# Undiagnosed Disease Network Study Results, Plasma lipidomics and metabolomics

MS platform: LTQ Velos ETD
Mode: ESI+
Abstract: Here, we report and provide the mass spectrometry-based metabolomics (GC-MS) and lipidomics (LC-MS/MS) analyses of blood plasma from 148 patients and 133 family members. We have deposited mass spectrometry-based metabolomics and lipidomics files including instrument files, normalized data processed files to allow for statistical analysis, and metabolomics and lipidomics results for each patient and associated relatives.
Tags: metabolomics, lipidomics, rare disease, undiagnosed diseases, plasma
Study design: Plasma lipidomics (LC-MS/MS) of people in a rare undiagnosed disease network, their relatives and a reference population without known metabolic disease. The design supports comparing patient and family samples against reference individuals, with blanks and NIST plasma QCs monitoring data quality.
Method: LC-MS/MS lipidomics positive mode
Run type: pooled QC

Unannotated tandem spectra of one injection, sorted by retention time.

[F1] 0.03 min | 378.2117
strong (>30%): 97.0976 99.0518 111.0739 115.1106 141.0879 157.0216 360.1516 361.2566
medium (5-30%): 95.0753 101.1164 113.0676 123.1224 139.0591 142.1124 230.9467 248.1637 315.2078 343.1465

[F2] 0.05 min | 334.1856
strong (>30%): 97.1145 115.1049 169.1429 171.0333 316.2756 317.1989
medium (5-30%): 98.9814 101.0578 109.1061 111.1336 113.1461 127.1564 149.1004 157.0872 167.1624 204.2250 289.1165 299.2411

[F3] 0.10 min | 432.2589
strong (>30%): 415.3273 416.2763
medium (5-30%): 113.0756 211.1122 249.2490 303.3049 313.2244 321.0497 322.9708 335.1884 345.3305 370.4393 373.2140 382.3308 387.3243 388.2294 389.2943 398.2397

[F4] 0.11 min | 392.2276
strong (>30%): 98.9664 357.2440 374.2161 375.1514
medium (5-30%): 97.0486 101.1206 111.1258 113.0243 115.0939 123.1422 125.1520 149.1296 157.1285 262.1418 315.2495 329.2579 341.2598 373.2256

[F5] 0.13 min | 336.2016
strong (>30%): 318.2470 319.1797 336.1990
medium (5-30%): 99.1280 101.1293 113.1453 115.1367 123.0950 131.0770 137.1444 176.1554 206.1768 248.2406 273.3239 276.2445 290.2643 300.2856 301.2603

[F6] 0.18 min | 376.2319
strong (>30%): 99.0544 157.0515 341.1870 359.1939
medium (5-30%): 97.0205 101.1158 113.0514 115.0541 123.0562 169.0999 171.1477 246.2687 299.1846 301.0824 313.2432 331.2804 358.3647
weak (<5%): 141.1172

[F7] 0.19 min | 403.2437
strong (>30%): 283.2179 385.2931 386.1895
medium (5-30%): 213.1621 255.1832 271.2407 273.1926 315.2003 326.2689 329.1529 340.3268 341.2618 343.2386 357.3538 359.2215 367.4488 368.4196 384.3043

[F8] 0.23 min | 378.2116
strong (>30%): 97.0832 99.0474 111.0947 115.0573 122.9748 157.1300 248.1156 360.3493 361.2693
medium (5-30%): 95.1029 101.1311 113.0565 137.0466 141.0797 230.9258 290.1451 315.3117 343.3396

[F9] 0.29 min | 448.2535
strong (>30%): 318.2035 413.1697 430.3617 431.3200
medium (5-30%): 97.1203 99.0759 111.1180 113.1358 115.1281 123.0671 125.0228 141.0768 157.1279 168.9799 186.9758 204.0815 371.0623 381.3105

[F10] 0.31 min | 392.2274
strong (>30%): 357.2004 374.3664 375.1493
medium (5-30%): 97.0405 99.0379 101.0601 111.0697 113.0302 115.0278 123.0462 127.1390 157.1170 171.1006 262.2508 329.1422 332.1725 341.1508 373.6807

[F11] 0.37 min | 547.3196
strong (>30%): 417.3453 449.0517 459.2810 489.3215 512.3176 528.7274 529.4988 530.3683
medium (5-30%): 123.1277 359.3306 415.3645 416.7151 427.3082 470.4553 471.3558 487.2588 503.2874 511.4179

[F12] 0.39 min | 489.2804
strong (>30%): 471.1125 472.2442 480.9030
medium (5-30%): 254.9140 269.1805 283.0519 345.2122 359.2507 369.2296 375.2974 391.0958 401.2098 415.2492 429.2788 431.2795 443.1829 453.4054 454.2427

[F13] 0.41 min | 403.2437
strong (>30%): 385.2563 386.1776
medium (5-30%): 255.0889 271.1884 273.0516 283.2910 305.0929 315.2264 326.2482 329.2314 340.3265 343.0271 345.2012 357.1361 358.3470 359.2775 368.3489 384.4159

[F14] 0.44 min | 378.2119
strong (>30%): 99.0555 101.0855 115.0429 123.1228 157.1156 360.2138 361.1732
medium (5-30%): 111.1516 125.1305 141.1414 142.0959 222.2253 231.0579 248.1384 301.1732 318.2466 320.2831 343.2959

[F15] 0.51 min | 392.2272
strong (>30%): 157.0267 357.2329 374.2547 375.1371
medium (5-30%): 97.0448 99.0536 100.9884 111.1419 113.0452 115.0883 123.1574 125.0845 141.1180 149.0898 169.1553 262.2311 329.0149 341.2909

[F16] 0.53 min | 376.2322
strong (>30%): 99.0228 157.0133 341.1979 358.3889 359.1630
medium (5-30%): 97.0125 109.1201 111.0960 113.0312 115.1553 123.0467 141.0631 169.1655 171.0787 246.1563 299.2581 313.2058 316.2097

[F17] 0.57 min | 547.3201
strong (>30%): 417.2292 449.1129 528.5765 529.3539 530.3554
medium (5-30%): 339.2883 357.2697 427.1055 459.2950 473.2851 485.3832 487.2682 489.3459 501.4007 511.2519 512.3309 515.2789 538.6492

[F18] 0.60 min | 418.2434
strong (>30%): 97.0649 99.0441 103.0961 113.0592 123.0812 127.8331 202.9958 221.9738 387.7548

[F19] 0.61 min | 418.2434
strong (>30%): 401.2425 402.2181
medium (5-30%): 123.1069 149.1649 233.2616 275.0693 287.2241 289.1915 293.2773 299.1934 321.1072 342.2009 359.1948 361.2866 372.7844 373.4387 383.3304 384.2758

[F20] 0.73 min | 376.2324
strong (>30%): 99.0607 156.9898 341.1410 359.1819
medium (5-30%): 97.0520 111.0724 113.0471 115.0592 123.0256 141.1070 169.0396 299.1196 301.1695 313.2253 331.3730 358.2873
weak (<5%): 109.0560 246.2338

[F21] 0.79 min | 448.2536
strong (>30%): 318.1663 413.3183 430.4973 431.2006
medium (5-30%): 97.1065 99.0843 109.0338 111.0370 113.0218 115.0635 123.1407 125.0998 141.0595 157.0219 169.1491 204.1736 371.1347 385.3067

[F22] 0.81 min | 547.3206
strong (>30%): 417.3470 449.0900 487.2768 489.4031 512.2354 528.7718 529.4265 530.2734
medium (5-30%): 303.2099 359.0666 427.1765 459.3394 471.3574 473.3669 501.4268 503.3361 511.3824 538.8541

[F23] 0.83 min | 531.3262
strong (>30%): 401.2780 433.1939 443.2627 513.2606 514.2651 531.3230
medium (5-30%): 255.3176 341.2832 357.2737 399.2498 411.2638 455.2967 468.3997 471.2660 473.3175 487.2255 495.4199 496.2877

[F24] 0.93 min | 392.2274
strong (>30%): 357.1422 374.2598 375.1776
medium (5-30%): 97.0385 98.9961 109.1183 111.0907 113.0976 115.0292 123.0617 149.0971 157.0449 171.1435 262.1554 329.2592 332.1997 341.2616 373.4225

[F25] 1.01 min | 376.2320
strong (>30%): 99.0534 157.0540 341.1508 359.1752
medium (5-30%): 97.0703 109.0512 111.1009 113.0575 115.1171 123.0475 141.0758 169.0685 246.1292 299.1058 316.2602 331.2470 358.4049
weak (<5%): 300.9843

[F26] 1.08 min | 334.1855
strong (>30%): 316.2830 317.1932
medium (5-30%): 99.1103 101.0887 109.1272 111.0714 113.1205 115.0843 141.0964 149.1121 157.1313 167.1002 169.1360 204.1538 215.0614 271.1813 274.2234 299.2758

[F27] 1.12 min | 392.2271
strong (>30%): 99.0521 157.0806 357.1987 374.4011 375.1995
medium (5-30%): 97.1283 109.1471 113.0433 115.1338 123.1346 125.0436 167.0670 169.0947 262.1604 315.1769 329.2431 332.2269 341.2390

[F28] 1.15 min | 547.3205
strong (>30%): 417.3087 512.3878 528.7252 529.4527 530.4306
medium (5-30%): 329.2969 343.3522 401.2882 427.3383 449.2195 459.3433 471.4089 473.4148 487.4087 489.2213 503.4596 511.1890 538.6716

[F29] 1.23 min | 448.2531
strong (>30%): 169.0674 318.2570 413.2212 431.2082
medium (5-30%): 97.0825 99.1159 101.0025 109.1424 111.1146 113.0350 115.0430 123.0893 125.1167 141.1152 157.1440 204.1387 371.2207 430.1999

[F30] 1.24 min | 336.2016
strong (>30%): 318.2470 319.1005
medium (5-30%): 113.1118 115.0907 123.1417 131.1310 138.1470 157.1886 158.9586 222.1246 276.1870 278.2275 290.2607 292.2737 300.1575 301.1758
weak (<5%): 272.2384 308.2126

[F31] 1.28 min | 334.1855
strong (>30%): 97.1245 171.1194 316.3091 317.1427
medium (5-30%): 99.1297 111.0856 113.0918 115.0889 123.1318 127.1226 131.1332 141.1176 149.1266 157.1166 167.1547 169.0855 215.1241 299.1028

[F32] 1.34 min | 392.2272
strong (>30%): 113.0537 157.1177 357.2263 374.2987 375.1532
medium (5-30%): 97.0743 99.0545 101.0863 109.0952 111.0273 115.0354 123.0760 149.0675 171.1030 329.1458 332.1960 356.2734 373.3765

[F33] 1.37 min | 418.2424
strong (>30%): 383.1939 401.2016
medium (5-30%): 97.0397 99.1065 113.1184 123.0940 157.0431 341.0804 355.2485 358.2984 373.2420 400.3607
weak (<5%): 111.0576 137.1495 155.0732 169.1463

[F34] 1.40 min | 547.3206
strong (>30%): 417.2111 528.7359 529.4125 530.3141
medium (5-30%): 343.2601 357.3247 361.1930 415.1907 427.1565 449.0472 459.2892 487.1656 489.2085 496.2853 501.3155 503.2465 511.1655 512.2537

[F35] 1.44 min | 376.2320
strong (>30%): 99.0690 157.0445 341.2155 359.2277
medium (5-30%): 97.0849 111.0534 123.0904 141.0614 169.1730 171.1754 299.1924 331.3227 358.2313
weak (<5%): 101.0697 115.0291 127.0716 246.1956 340.2904

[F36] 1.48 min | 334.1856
strong (>30%): 316.2503 317.1956
medium (5-30%): 97.1327 99.1034 109.0796 111.0991 113.1251 115.0867 123.1494 131.1668 149.0413 157.1743 167.1260 169.1047 171.0986 215.2062 271.2081 299.0710

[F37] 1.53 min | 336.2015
strong (>30%): 318.1908 319.1786
medium (5-30%): 97.0872 99.0718 101.1196 115.0771 123.0206 141.1251 169.0318 189.1461 222.1699 276.0529 278.2182 290.1798 291.0591 294.2582 300.0912 308.3649

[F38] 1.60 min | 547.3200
strong (>30%): 417.3847 529.5070 530.4636
medium (5-30%): 303.2742 374.1854 427.3667 433.2300 449.0668 459.3228 471.3911 473.3755 487.2808 489.3897 503.3920 511.5555 512.3919 528.4586 539.0133

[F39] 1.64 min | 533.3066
strong (>30%): 403.2979 473.2391 498.3325 515.1593 516.3094 524.8929
medium (5-30%): 271.2001 285.0965 343.1803 413.2495 419.1483 435.1559 445.2056 459.2495 475.2722 487.3308 497.4581 521.9094

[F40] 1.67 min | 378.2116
strong (>30%): 97.0883 99.1120 111.0468 113.0630 115.1298 123.1321 157.1202 248.2438 343.2092 360.2164 361.1339
medium (5-30%): 137.1651 155.0910 159.1224 231.1132 256.8912 318.2406 334.2860

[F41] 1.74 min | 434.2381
strong (>30%): 399.0419 416.3245 417.2230
medium (5-30%): 97.0448 99.1282 109.0664 111.1013 113.0643 115.0377 123.1073 125.0758 141.0554 157.1232 169.0442 170.9682 304.2865 389.3038 415.4800

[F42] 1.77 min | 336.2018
strong (>30%): 318.2809 319.1711
medium (5-30%): 101.1057 111.0875 222.1353 236.1208 245.0779 248.2923 290.2812 291.3002 299.9319 301.1248
weak (<5%): 99.1334 131.0834 164.1354 171.1424 274.1821 317.2137

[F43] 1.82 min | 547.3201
strong (>30%): 417.3480 529.1903 530.2994
medium (5-30%): 374.2870 427.0944 431.3484 449.1635 459.2895 470.3475 471.4500 473.4165 485.3369 487.3240 489.3670 501.4086 503.4455 511.2319 512.2646

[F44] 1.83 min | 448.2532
strong (>30%): 318.2823 413.3184 431.1908
medium (5-30%): 99.0512 109.0580 111.1477 113.0907 115.0723 123.0683 125.0941 141.1381 157.1044 169.1172 371.3148 385.1647 397.2404 429.4246 430.2719

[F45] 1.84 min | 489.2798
strong (>30%): 471.2221 472.2527 480.8849
medium (5-30%): 255.1712 283.2019 299.1782 359.2577 369.1898 387.2546 391.0824 401.1366 412.2762 429.2341 431.3600 445.2988 453.3898 454.2370 478.2475

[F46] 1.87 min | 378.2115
strong (>30%): 99.1108 113.0512 123.0968 141.1693 157.0882 343.2328 360.1880 361.2032 378.2083
medium (5-30%): 137.0843 142.1190 171.1134 231.1847 248.2469 315.3727 318.1620 333.3513 342.3694

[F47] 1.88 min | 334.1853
strong (>30%): 97.0854 169.0993 316.3484 317.2545
medium (5-30%): 99.0929 101.1151 111.1473 113.0682 115.0748 123.1304 131.1305 149.0688 155.1870 157.2036 167.1419 171.0522 215.1285 299.2116

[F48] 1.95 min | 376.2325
strong (>30%): 99.0226 157.0741 341.0916 359.1708
medium (5-30%): 97.1190 111.0455 113.0223 115.0691 123.0487 141.0446 169.0546 171.1314 299.2537 313.2396 316.2493 357.4016 358.4072
weak (<5%): 155.0293

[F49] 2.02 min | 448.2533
strong (>30%): 318.2344 413.2583 430.4397 431.3554
medium (5-30%): 99.0786 109.1247 111.1348 113.0539 115.0594 123.0754 141.0813 157.0697 165.1053 169.1616 204.0906 301.2644 371.3445 385.3896

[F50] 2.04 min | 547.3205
strong (>30%): 417.2954 512.2822 528.7181 529.4752 530.3245
medium (5-30%): 123.1020 357.3079 361.1539 427.2649 449.1901 459.4218 470.3538 471.4579 487.2823 489.3131 511.3396 515.5981 536.4529

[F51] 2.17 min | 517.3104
strong (>30%): 419.1240 457.2767 482.3086 499.3164 500.3733
medium (5-30%): 255.1997 300.3421 311.0047 345.0818 387.3185 397.2448 429.2993 441.2755 455.3353 459.2914 471.4001 481.4090 485.2252

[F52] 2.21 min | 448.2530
strong (>30%): 318.1758 430.4529 431.2551
medium (5-30%): 97.1268 99.0278 109.0317 113.0937 115.1402 123.0464 141.0781 157.0150 169.0752 204.2062 371.2335 381.2552 385.2490 413.1848 429.2894

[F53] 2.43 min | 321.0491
strong (>30%): 195.0765 303.2052
medium (5-30%): 277.1571
weak (<5%): 165.0862 263.2484 275.2136 289.1441

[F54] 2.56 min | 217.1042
strong (>30%): 173.2008 175.1665 189.1644 199.1090
medium (5-30%): 121.0573 123.0680 129.1124 133.1668 143.1353 155.1272 157.1605 158.0531 159.1470 161.1475 171.1329 176.0164 183.1078 187.9735

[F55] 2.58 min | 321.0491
strong (>30%): 195.0405 303.1704
medium (5-30%): 165.0754 233.2050 261.0135 263.1873 275.0760 277.1539
weak (<5%): 191.0937 279.1494 285.1939 304.1979

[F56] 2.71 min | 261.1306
strong (>30%): 147.1137 243.2668
medium (5-30%): 105.0551 117.0629 133.0368 157.0598 161.0990 178.9778 183.1176 188.9204 201.0110 203.1853 215.1672 217.1581 219.1047 229.2063 233.1547 244.2185

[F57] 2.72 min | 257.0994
strong (>30%): 159.1032 257.1007
medium (5-30%): 169.1024 175.0327 197.1730 211.1696 221.0884 225.2120 239.0734
weak (<5%): 167.1830 183.1670 193.0765 199.0755 212.1086 213.0996 229.2344 238.0671 240.2558

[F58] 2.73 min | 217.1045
strong (>30%): 173.1247 199.0425 217.1080
medium (5-30%): 63.0832 114.9617 119.0862 135.0750 145.0647 155.1743 158.0413 159.1050 161.1080 171.1880 175.1939 189.2187
weak (<5%): 111.0644 147.1402 200.0464

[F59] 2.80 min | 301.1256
strong (>30%): 197.0947 213.0872 241.1892 255.2371 283.1839 284.2202
medium (5-30%): 123.1471 137.1080 155.1228 169.1713 181.2202 201.1469 219.0959 227.0811 243.2033 257.1818 269.2392 273.2246

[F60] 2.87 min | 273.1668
strong (>30%): 255.1753 256.1429
medium (5-30%): 143.1260 175.1924 183.0829 199.2267 213.1543 215.1161 217.2225 227.2588 229.1873 231.0075 237.2622 241.1670 245.3076
weak (<5%): 133.0831 155.0416 161.1366
